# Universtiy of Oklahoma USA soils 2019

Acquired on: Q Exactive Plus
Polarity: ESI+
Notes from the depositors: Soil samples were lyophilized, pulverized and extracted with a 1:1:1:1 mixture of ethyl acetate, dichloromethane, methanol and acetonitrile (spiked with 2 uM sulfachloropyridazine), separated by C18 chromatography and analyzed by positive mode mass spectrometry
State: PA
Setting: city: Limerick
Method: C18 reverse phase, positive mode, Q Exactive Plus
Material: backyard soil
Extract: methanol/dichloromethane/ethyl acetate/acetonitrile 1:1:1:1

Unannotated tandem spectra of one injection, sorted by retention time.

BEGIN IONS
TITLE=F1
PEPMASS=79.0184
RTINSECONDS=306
79.022 100
63.998 56
61.011 19
71.849 5
62.019 5
END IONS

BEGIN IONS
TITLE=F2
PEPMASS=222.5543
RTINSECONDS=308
176.980 100
199.996 78
149.023 16
194.991 14
181.986 8
56.965 6
158.970 6
174.985 5
177.054 3
97.992 2
82.996 1
140.960 1
171.992 1
114.012 1
END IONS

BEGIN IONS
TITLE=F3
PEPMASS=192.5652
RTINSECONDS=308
130.010 100
121.005 56
56.965 36
153.026 29
144.020 27
139.015 16
149.023 11
133.065 10
128.019 9
105.070 8
111.999 8
142.020 8
167.041 7
107.008 6
END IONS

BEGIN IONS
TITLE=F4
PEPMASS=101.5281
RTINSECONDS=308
56.965 100
79.018 53
70.013 18
88.024 15
59.061 2
61.008 1
97.992 1
END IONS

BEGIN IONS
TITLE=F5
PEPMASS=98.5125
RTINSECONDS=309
56.965 100
70.066 4
END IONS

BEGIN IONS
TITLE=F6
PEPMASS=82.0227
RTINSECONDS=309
56.965 100
54.035 4
59.073 4
72.894 3
54.018 3
END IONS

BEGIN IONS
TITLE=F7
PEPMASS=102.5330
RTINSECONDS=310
56.965 100
79.018 37
88.023 14
70.013 9
73.046 2
93.977 2
68.012 2
73.042 2
END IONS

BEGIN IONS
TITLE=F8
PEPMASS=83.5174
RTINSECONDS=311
56.050 100
56.897 13
55.055 13
END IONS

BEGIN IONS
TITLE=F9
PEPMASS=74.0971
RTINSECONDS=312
74.097 100
56.050 21
57.034 10
57.071 6
END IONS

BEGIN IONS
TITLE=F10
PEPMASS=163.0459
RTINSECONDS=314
140.030 100
163.046 57
139.982 24
116.966 12
138.034 7
84.960 7
122.019 6
80.946 6
105.034 5
76.928 3
98.956 3
56.965 2
57.071 1
107.086 1
END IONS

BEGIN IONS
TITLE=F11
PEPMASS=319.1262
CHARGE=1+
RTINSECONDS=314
319.126 100
56.965 8
103.007 7
84.960 5
147.116 5
290.945 5
266.826 4
68.924 4
END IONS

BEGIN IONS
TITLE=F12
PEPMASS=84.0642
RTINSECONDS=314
56.050 100
67.055 3
55.055 2
END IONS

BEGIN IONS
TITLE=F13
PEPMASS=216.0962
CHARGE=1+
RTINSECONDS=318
57.071 100
56.965 23
193.017 10
84.960 6
157.026 5
165.049 5
92.950 4
216.096 4
193.079 3
123.011 3
116.001 3
62.048 2
206.139 2
END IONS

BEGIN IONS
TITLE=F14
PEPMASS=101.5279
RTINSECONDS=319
56.965 100
79.018 53
70.013 18
88.023 16
59.061 2
61.008 2
97.992 1
END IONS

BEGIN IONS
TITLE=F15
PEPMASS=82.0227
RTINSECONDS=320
56.965 100
71.894 7
57.901 4
59.936 4
END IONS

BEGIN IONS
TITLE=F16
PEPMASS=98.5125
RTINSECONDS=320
56.965 100
70.066 4
END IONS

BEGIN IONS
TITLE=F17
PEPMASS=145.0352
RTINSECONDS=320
122.019 100
145.035 15
97.008 11
121.966 7
78.998 6
60.987 4
104.009 4
140.030 3
62.930 3
84.960 2
120.024 2
99.004 1
END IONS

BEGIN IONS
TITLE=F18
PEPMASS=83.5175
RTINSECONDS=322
56.050 100
78.995 19
71.552 17
79.225 15
END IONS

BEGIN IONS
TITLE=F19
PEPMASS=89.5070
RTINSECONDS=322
72.081 100
72.045 10
70.066 8
61.029 7
END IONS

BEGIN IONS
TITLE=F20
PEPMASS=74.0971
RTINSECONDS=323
74.097 100
56.050 20
57.034 8
57.071 5
END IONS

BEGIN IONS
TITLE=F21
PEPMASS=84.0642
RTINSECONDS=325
56.050 100
55.055 3
END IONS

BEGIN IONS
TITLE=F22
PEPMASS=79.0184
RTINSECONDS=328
79.022 100
63.998 46
61.011 18
71.056 11
51.715 5
71.876 4
50.309 4
END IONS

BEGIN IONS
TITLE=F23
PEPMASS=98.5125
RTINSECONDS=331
56.965 100
70.066 4
70.072 4
56.050 1
END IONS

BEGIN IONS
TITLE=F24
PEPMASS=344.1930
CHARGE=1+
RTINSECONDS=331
56.965 100
97.992 37
116.002 13
321.175 12
81.070 12
257.147 7
309.669 7
312.173 6
84.960 6
338.911 6
320.900 5
69.071 5
289.170 3
77.105 3
END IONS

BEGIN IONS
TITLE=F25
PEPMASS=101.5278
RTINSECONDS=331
56.965 100
79.018 50
70.013 18
88.023 16
59.061 2
61.008 2
97.992 1
END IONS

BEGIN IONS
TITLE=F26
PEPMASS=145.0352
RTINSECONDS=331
122.019 100
145.035 15
97.008 11
121.966 7
78.998 6
60.987 4
62.930 3
104.009 3
140.030 2
84.960 2
120.023 2
99.004 1
END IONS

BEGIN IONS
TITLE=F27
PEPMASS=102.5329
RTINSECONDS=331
56.965 100
79.018 46
88.023 23
70.013 8
END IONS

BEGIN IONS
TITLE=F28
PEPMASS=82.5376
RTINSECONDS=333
55.055 100
56.050 55
56.966 50
69.058 44
END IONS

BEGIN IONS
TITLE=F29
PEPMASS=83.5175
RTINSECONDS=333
56.050 100
END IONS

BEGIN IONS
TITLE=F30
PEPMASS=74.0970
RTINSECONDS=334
74.097 100
56.050 20
57.034 7
57.071 5
70.175 2
70.171 1
END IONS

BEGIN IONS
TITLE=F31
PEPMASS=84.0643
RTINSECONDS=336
56.050 100
67.055 3
END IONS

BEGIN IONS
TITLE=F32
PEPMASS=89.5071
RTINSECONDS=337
72.081 100
70.066 10
61.029 9
72.045 7
END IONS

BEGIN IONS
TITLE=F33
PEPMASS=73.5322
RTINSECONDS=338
56.050 100
70.549 31
57.034 28
57.071 12
51.109 6
55.055 5
END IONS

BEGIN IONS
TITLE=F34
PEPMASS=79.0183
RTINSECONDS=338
79.022 100
63.998 52
61.011 22
71.059 11
71.056 5
63.701 4
75.290 4
62.709 4
52.868 3
END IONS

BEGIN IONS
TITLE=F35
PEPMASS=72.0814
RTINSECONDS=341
72.081 100
55.055 39
57.058 11
53.039 2
56.050 1
55.019 1
70.066 1
END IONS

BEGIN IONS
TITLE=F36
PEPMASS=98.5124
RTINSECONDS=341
56.965 100
70.066 5
57.045 3
81.070 1
56.050 1
END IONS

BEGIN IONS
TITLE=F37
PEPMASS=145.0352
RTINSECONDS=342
122.019 100
145.035 19
97.008 11
121.966 10
78.997 7
62.930 4
104.009 4
60.987 3
140.030 2
84.960 2
120.023 2
103.956 1
99.003 1
END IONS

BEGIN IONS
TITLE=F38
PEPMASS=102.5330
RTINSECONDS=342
56.965 100
79.018 42
88.023 19
70.013 11
58.962 2
70.036 1
END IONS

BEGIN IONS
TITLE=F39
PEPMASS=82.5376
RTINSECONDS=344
55.055 100
71.316 41
63.706 23
56.965 22
END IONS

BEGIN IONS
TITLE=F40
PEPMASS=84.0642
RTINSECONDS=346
56.050 100
67.055 3
57.070 3
END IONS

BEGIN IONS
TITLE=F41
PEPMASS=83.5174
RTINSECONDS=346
56.050 100
72.842 21
55.055 18
69.459 15
END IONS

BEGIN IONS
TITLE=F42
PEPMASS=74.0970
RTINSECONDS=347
74.097 100
56.050 17
57.034 7
57.071 5
70.799 1
END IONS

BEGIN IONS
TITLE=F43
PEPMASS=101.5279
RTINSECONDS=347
56.965 100
79.018 52
70.013 18
88.023 16
59.061 3
97.992 2
61.008 1
END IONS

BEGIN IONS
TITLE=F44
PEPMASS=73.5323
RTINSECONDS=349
56.050 100
57.034 43
57.071 19
52.976 5
55.109 4
57.843 4
END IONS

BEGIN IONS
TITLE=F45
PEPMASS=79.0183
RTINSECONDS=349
79.022 100
63.998 54
61.011 24
71.058 11
75.971 4
67.044 4
72.513 3
71.447 3
END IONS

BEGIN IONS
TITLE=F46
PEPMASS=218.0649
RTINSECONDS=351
105.034 100
197.012 38
56.965 18
215.022 11
95.050 10
179.001 9
53.039 4
163.028 4
135.117 3
106.037 3
119.002 2
194.943 2
186.109 2
195.049 2
END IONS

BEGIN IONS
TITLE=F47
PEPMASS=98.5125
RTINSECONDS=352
56.965 100
70.066 4
57.045 1
END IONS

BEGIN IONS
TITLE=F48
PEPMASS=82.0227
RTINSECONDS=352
56.965 100
69.961 27
69.965 20
79.018 6
57.066 5
END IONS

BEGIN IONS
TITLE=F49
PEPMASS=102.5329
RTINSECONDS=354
56.965 100
79.018 41
88.024 19
70.013 10
END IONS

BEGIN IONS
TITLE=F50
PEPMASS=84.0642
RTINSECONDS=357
56.050 100
END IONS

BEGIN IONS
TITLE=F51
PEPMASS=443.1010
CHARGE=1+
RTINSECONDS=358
443.100 100
149.059 74
105.034 52
197.012 51
215.022 17
163.027 13
56.966 11
267.053 11
179.001 9
220.028 9
311.079 9
415.105 7
119.001 5
293.068 3
END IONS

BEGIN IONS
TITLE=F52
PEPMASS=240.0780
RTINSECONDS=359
105.034 100
197.012 28
208.057 15
56.965 12
95.049 10
215.022 8
179.001 7
163.027 6
220.027 5
53.039 5
106.037 4
84.960 4
217.061 3
119.001 2
END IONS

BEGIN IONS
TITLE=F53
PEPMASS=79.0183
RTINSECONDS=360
79.022 100
63.998 56
61.011 17
71.088 9
63.845 4
70.626 4
77.411 3
52.005 3
END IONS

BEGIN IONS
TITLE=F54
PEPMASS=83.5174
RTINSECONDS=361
56.050 100
60.124 26
74.616 24
END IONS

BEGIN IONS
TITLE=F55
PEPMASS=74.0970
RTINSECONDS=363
74.097 100
56.050 16
57.034 6
57.071 5
END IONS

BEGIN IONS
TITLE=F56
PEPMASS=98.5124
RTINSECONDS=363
56.965 100
70.066 5
57.045 1
56.050 1
END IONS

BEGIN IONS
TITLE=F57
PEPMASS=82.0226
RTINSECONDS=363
56.965 100
67.510 10
71.568 9
79.018 8
68.690 5
END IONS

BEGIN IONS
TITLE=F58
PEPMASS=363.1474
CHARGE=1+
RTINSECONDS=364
335.152 100
358.168 30
353.163 27
317.141 11
56.965 7
281.141 5
363.149 5
263.131 4
291.126 3
309.172 3
323.153 3
245.121 3
256.061 2
70.990 2
END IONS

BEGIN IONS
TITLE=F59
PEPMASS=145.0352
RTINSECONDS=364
122.019 100
145.035 21
121.966 14
97.008 12
78.997 6
62.930 5
104.009 4
60.987 3
140.030 2
84.960 2
120.024 2
103.956 2
99.004 1
END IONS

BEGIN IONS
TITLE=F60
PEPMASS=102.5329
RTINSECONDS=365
56.965 100
79.018 36
88.024 20
70.013 10
83.019 2
END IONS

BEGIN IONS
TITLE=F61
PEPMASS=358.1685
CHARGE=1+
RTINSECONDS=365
335.152 100
353.163 27
358.168 27
317.141 23
326.147 17
337.657 10
56.965 7
281.141 5
263.131 4
256.061 2
291.126 2
338.158 2
265.109 1
293.106 1
END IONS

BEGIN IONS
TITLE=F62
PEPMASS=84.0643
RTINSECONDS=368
56.050 100
55.055 2
END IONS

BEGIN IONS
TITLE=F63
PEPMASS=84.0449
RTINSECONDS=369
84.045 100
56.050 22
57.070 1
END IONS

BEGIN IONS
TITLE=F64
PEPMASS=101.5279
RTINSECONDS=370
56.965 100
79.018 49
70.013 17
88.024 15
59.061 4
97.992 2
61.008 2
END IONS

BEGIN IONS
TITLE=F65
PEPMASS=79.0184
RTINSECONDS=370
79.022 100
63.998 54
61.011 19
64.578 4
76.447 4
55.613 4
53.678 4
73.384 4
68.535 4
END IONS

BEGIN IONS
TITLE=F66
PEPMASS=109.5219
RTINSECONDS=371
87.004 100
77.999 12
96.010 11
72.938 4
86.007 3
90.948 3
98.014 2
69.045 1
68.994 1
82.065 1
END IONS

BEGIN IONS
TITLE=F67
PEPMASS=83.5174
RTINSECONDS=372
56.050 100
67.704 22
57.183 20
52.223 18
END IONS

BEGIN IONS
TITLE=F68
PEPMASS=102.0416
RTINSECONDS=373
56.965 100
79.018 56
88.023 20
70.013 13
71.002 2
71.005 1
END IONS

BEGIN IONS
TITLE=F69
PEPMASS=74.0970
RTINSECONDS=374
74.097 100
56.050 16
57.034 7
57.071 6
END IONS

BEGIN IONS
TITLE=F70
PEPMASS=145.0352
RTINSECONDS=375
122.019 100
145.035 24
121.966 17
97.008 13
62.930 7
78.997 6
60.987 4
104.009 3
103.956 2
84.960 2
140.030 2
120.024 2
99.003 1
END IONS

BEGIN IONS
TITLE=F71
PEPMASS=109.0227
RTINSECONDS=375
86.007 100
67.055 29
56.965 27
77.002 26
98.014 23
109.022 23
74.998 8
95.012 6
68.050 5
89.009 4
END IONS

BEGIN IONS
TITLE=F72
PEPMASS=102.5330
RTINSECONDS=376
56.965 100
79.018 51
88.023 21
70.013 14
91.028 2
END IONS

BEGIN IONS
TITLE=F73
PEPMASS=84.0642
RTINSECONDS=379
56.050 100
67.055 3
69.058 2
END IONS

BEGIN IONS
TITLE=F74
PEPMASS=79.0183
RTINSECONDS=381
79.022 100
63.998 47
61.011 19
72.127 4
77.488 3
69.480 3
63.113 3
END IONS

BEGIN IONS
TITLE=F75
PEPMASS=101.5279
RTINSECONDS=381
56.965 100
79.018 49
70.013 17
88.023 15
59.061 5
97.992 2
61.008 1
END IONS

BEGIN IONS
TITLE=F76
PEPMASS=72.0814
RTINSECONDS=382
72.081 100
55.055 43
57.058 10
55.019 4
57.928 1
53.039 1
END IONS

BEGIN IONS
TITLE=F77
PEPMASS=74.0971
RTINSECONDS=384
74.097 100
56.050 14
57.034 7
57.071 5
END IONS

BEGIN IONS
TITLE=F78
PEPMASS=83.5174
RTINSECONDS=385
56.050 100
71.001 23
75.654 21
END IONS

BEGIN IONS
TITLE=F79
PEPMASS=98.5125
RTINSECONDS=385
56.965 100
70.066 6
57.045 4
56.050 2
71.050 1
81.045 1
82.029 1
68.034 1
81.070 1
71.061 1
END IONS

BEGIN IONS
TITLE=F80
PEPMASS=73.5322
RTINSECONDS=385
56.050 100
57.034 36
57.071 24
71.115 16
71.119 9
END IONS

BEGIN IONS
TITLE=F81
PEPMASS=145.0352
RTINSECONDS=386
122.019 100
145.035 25
121.966 22
97.008 13
62.930 10
78.998 6
104.009 4
60.987 4
84.960 4
140.029 3
120.024 3
103.956 2
END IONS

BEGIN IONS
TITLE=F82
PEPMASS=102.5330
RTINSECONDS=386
56.965 100
79.018 36
88.024 16
70.013 11
66.916 2
68.012 2
END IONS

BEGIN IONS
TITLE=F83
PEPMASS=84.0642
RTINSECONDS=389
56.050 100
67.055 4
55.055 4
END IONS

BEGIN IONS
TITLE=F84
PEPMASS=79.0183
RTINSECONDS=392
79.022 100
63.998 57
61.011 20
72.126 6
50.106 4
66.893 4
55.818 4
END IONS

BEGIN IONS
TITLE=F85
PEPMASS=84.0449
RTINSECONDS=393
84.045 100
56.050 20
67.055 1
71.056 1
END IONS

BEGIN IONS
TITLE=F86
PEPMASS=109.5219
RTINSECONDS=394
87.004 100
77.999 13
96.010 11
86.007 4
72.938 4
90.948 3
69.045 2
98.014 2
END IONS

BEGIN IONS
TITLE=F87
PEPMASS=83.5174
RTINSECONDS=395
56.050 100
END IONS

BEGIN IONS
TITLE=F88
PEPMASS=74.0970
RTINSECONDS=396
74.097 100
56.050 14
57.034 8
57.071 5
END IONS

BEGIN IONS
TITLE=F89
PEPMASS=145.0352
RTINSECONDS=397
122.019 100
121.966 29
145.035 22
62.930 11
97.008 11
78.998 6
84.960 4
140.030 4
104.009 3
103.956 3
60.987 3
120.024 2
END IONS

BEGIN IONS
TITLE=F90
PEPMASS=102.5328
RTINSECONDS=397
56.965 100
79.018 47
88.024 24
70.013 17
END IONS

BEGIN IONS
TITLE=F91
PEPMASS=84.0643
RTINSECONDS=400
56.050 100
70.932 5
67.055 2
END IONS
